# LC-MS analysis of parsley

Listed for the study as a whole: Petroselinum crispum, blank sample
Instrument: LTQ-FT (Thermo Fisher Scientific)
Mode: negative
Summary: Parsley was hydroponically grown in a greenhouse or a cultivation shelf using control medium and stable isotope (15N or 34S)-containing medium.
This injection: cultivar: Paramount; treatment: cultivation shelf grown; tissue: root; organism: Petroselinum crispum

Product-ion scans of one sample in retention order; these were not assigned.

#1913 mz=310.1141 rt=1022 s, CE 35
strong (>30%): 127.947
weak (<5%): 184.080 264.147 266.086 292.077

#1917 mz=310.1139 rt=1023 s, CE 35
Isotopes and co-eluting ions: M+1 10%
strong (>30%): 128.034
weak (<5%): 181.118 184.007 264.083 266.125 292.200

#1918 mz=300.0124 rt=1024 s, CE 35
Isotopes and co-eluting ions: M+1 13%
strong (>30%): 133.008
medium (5-30%): 114.969
weak (<5%): 239.885 254.121

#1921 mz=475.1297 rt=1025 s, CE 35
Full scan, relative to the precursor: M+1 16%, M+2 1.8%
strong (>30%): 133.003 346.028 456.893
medium (5-30%): 174.094 191.172 228.207 281.078 284.844 312.176 324.209 341.242 369.066 371.147 385.378 394.881 403.240 413.144 417.042 430.014 431.285 439.535 455.223
weak (<5%): 294.931 378.735

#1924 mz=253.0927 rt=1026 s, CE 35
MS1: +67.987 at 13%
strong (>30%): 206.973
medium (5-30%): 133.069 147.004 166.899 191.160 209.108 225.058 234.998
weak (<5%): 97.028 124.032 134.965 149.037 150.917 181.194 193.080

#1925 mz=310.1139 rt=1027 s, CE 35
strong (>30%): 127.995
medium (5-30%): 266.083
weak (<5%): 181.082 183.987 263.972 265.179 292.078

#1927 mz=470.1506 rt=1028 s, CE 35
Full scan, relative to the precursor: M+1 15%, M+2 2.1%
strong (>30%): 341.228
weak (<5%): 308.068

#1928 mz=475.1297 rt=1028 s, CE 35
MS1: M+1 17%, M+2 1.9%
strong (>30%): 133.023 370.996 385.269 457.188
medium (5-30%): 191.146 225.178 247.037 329.044 330.132 340.994 345.958 347.338 412.375 429.006 455.104
weak (<5%): 268.829 285.944 312.904 333.125 343.350 344.128 345.134 352.923 367.108 413.127

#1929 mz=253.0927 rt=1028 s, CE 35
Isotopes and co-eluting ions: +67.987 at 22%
strong (>30%): 132.937 167.063 207.119 209.087 235.148
medium (5-30%): 77.060 84.979 87.082 115.091 126.170 128.102 155.084 163.018 165.030 167.904 190.086 193.121 195.975 226.076 227.052
weak (<5%): 111.067 135.143 191.071 208.102 221.029

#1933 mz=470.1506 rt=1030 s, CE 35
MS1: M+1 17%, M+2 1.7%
strong (>30%): 341.159

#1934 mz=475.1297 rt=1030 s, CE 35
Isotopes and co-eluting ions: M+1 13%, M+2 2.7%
strong (>30%): 456.851
medium (5-30%): 132.995 191.174 329.200 343.056 345.316 358.263 359.216 371.202 385.330 395.381 413.108 426.917 429.042 431.283 455.517 457.451 458.180
weak (<5%): 312.723 323.932 341.231 391.464 438.532

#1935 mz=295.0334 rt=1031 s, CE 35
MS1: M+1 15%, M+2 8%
strong (>30%): 127.949

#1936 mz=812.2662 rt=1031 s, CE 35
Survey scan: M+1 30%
strong (>30%): 410.088 471.729 645.621 683.289

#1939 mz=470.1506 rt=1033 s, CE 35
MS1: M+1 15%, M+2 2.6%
strong (>30%): 341.125

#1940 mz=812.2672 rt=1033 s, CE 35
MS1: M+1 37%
strong (>30%): 571.895 714.197
medium (5-30%): 470.145 677.962

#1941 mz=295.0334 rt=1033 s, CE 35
strong (>30%): 127.936
weak (<5%): 223.136

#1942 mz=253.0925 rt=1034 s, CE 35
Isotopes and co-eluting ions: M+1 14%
strong (>30%): 167.116 206.999 235.028
medium (5-30%): 86.994 133.021 139.053 161.141 164.795 168.009 179.047 191.001 209.061
weak (<5%): 163.139 193.022

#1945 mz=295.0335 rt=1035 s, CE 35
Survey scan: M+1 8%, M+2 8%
strong (>30%): 127.959

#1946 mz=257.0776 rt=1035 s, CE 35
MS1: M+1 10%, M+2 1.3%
strong (>30%): 127.970 129.011
medium (5-30%): 211.940 240.022
weak (<5%): 167.853 196.238 239.198

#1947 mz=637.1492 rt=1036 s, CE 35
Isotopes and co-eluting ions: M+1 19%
strong (>30%): 295.070
medium (5-30%): 445.100 470.227 533.280
weak (<5%): 463.127 464.928 557.388 591.030

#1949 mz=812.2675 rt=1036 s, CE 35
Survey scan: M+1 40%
strong (>30%): 341.100 470.111 682.966
medium (5-30%): 663.079

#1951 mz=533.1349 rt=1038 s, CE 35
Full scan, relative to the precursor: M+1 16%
strong (>30%): 487.136 489.386
medium (5-30%): 238.090 336.937 338.978 341.135 403.913 515.014

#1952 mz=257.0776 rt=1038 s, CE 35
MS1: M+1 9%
strong (>30%): 127.972 128.955
medium (5-30%): 212.055 240.171
weak (<5%): 168.072 230.160 241.110

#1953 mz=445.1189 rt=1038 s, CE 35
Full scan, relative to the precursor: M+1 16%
strong (>30%): 315.951 340.901 427.136
medium (5-30%): 241.247 297.247 312.060 312.996 342.343 355.112 356.043 401.146
weak (<5%): 179.218 202.959 216.041 237.064 271.188 271.988 289.072 306.315 311.090 338.850 349.286 380.994 383.138 385.000 399.180

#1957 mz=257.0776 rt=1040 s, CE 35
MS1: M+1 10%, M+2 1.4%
strong (>30%): 127.973

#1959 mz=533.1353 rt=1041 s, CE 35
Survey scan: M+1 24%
strong (>30%): 223.036 297.060 319.353 359.676 387.203 404.293 447.291 459.943 479.041 487.001
medium (5-30%): 190.956 442.856

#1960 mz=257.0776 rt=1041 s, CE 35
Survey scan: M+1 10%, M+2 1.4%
strong (>30%): 128.017 128.963
medium (5-30%): 211.975
weak (<5%): 167.961 170.089 186.032 190.245 210.194 213.857 230.223 239.996

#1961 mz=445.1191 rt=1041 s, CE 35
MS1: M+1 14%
strong (>30%): 316.050 427.017
medium (5-30%): 310.915 312.178 341.169 354.993
weak (<5%): 261.233 265.860 347.296 349.247 383.364 385.408 399.036 400.782 412.463

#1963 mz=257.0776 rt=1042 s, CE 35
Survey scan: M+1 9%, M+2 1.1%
strong (>30%): 127.904

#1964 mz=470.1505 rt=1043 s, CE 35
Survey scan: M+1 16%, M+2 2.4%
strong (>30%): 341.168
medium (5-30%): 342.275

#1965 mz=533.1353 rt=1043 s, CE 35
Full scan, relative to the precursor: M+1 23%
strong (>30%): 339.121 404.171 515.507
medium (5-30%): 366.034

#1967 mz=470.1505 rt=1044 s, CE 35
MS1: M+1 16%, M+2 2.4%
strong (>30%): 341.157 342.193 343.212
medium (5-30%): 425.985 453.883
weak (<5%): 179.047 202.071 299.087 325.085 326.095 371.946 384.160 388.175 428.497

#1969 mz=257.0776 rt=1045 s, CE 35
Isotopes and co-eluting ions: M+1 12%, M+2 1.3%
strong (>30%): 127.939

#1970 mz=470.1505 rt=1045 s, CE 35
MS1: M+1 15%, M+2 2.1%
strong (>30%): 341.175
medium (5-30%): 342.277

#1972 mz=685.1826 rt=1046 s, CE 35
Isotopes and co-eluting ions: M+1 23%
strong (>30%): 625.322 667.197
medium (5-30%): 303.186 363.103 479.250 521.297 581.222
weak (<5%): 201.209 217.137 321.101 342.039 343.007 345.273 427.049 437.363 492.829 495.236 497.171 527.217 537.463 539.072 551.104 564.956

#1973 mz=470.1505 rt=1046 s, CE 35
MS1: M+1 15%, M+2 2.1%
strong (>30%): 341.249 342.179 343.211
weak (<5%): 200.105 311.180 325.807 384.133 426.431 427.922

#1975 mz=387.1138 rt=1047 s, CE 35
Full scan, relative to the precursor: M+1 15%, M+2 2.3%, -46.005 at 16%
strong (>30%): 341.125

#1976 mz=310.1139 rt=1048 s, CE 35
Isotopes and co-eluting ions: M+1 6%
strong (>30%): 127.921
medium (5-30%): 183.904 266.023
weak (<5%): 265.027

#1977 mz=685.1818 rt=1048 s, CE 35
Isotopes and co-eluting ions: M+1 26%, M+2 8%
strong (>30%): 521.217 625.242 667.296
medium (5-30%): 303.171 321.092 344.887 539.145 581.238
weak (<5%): 198.885 217.024 257.015 259.170 343.079 363.167 437.300 479.170 497.073 537.160 550.743 555.514 556.304 596.996 641.139

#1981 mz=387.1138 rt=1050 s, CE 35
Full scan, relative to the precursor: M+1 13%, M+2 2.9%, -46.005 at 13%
strong (>30%): 341.147

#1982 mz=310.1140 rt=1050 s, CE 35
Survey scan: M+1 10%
strong (>30%): 127.937
medium (5-30%): 183.987 266.035
weak (<5%): 181.153 199.975 265.249 292.080

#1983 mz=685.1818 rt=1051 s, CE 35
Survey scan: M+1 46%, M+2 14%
strong (>30%): 625.291 667.183
medium (5-30%): 303.151 321.180 345.291 521.284 539.151 581.101
weak (<5%): 343.062 363.102 463.127 479.196 485.069 537.264 551.058 599.261 641.231

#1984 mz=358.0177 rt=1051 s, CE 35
strong (>30%): 190.993
medium (5-30%): 312.021
weak (<5%): 111.004 173.073 229.000

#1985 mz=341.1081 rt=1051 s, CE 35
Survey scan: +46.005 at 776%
strong (>30%): 178.906 295.142
medium (5-30%): 100.861 113.028 142.977 148.975 160.910 296.974 323.206
weak (<5%): 130.864 212.058 228.771 236.887 250.944 269.142 280.982 306.709 314.211

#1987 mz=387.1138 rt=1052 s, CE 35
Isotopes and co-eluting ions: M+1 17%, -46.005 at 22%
strong (>30%): 341.227

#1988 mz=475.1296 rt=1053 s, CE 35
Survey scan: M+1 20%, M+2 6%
strong (>30%): 133.092 456.949
medium (5-30%): 261.161 299.114 329.026 341.176 346.243 347.317 364.689 371.000 403.316 413.064 431.045 445.198
weak (<5%): 154.997 253.182 343.139 344.851 385.285 443.162

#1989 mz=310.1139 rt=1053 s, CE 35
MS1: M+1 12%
strong (>30%): 127.919
medium (5-30%): 184.009 265.995
weak (<5%): 180.998 199.952 225.017 263.968 265.021 267.096

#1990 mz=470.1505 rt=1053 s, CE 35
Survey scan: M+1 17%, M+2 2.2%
strong (>30%): 341.164 342.202 343.183
medium (5-30%): 425.873
weak (<5%): 305.001 309.148 368.246 383.754 387.916 412.934

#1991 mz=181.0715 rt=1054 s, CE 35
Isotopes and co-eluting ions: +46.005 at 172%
strong (>30%): 88.957 100.996 118.927 163.004
medium (5-30%): 70.968 84.966 112.997 131.001 142.961 148.939 161.031
weak (<5%): 58.978 73.020 86.971 102.900 114.905 124.948

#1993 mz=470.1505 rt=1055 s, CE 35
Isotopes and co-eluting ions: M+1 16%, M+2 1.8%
strong (>30%): 341.185

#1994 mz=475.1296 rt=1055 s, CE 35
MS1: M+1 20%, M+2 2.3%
strong (>30%): 345.779 385.152 457.174
medium (5-30%): 166.152 228.103 229.202 255.955 295.286 308.338 328.144 329.400 333.220 341.218 342.066 387.221 425.074 430.825 438.529 439.189 465.784
weak (<5%): 132.907 282.018 323.777 352.832 371.022 403.072
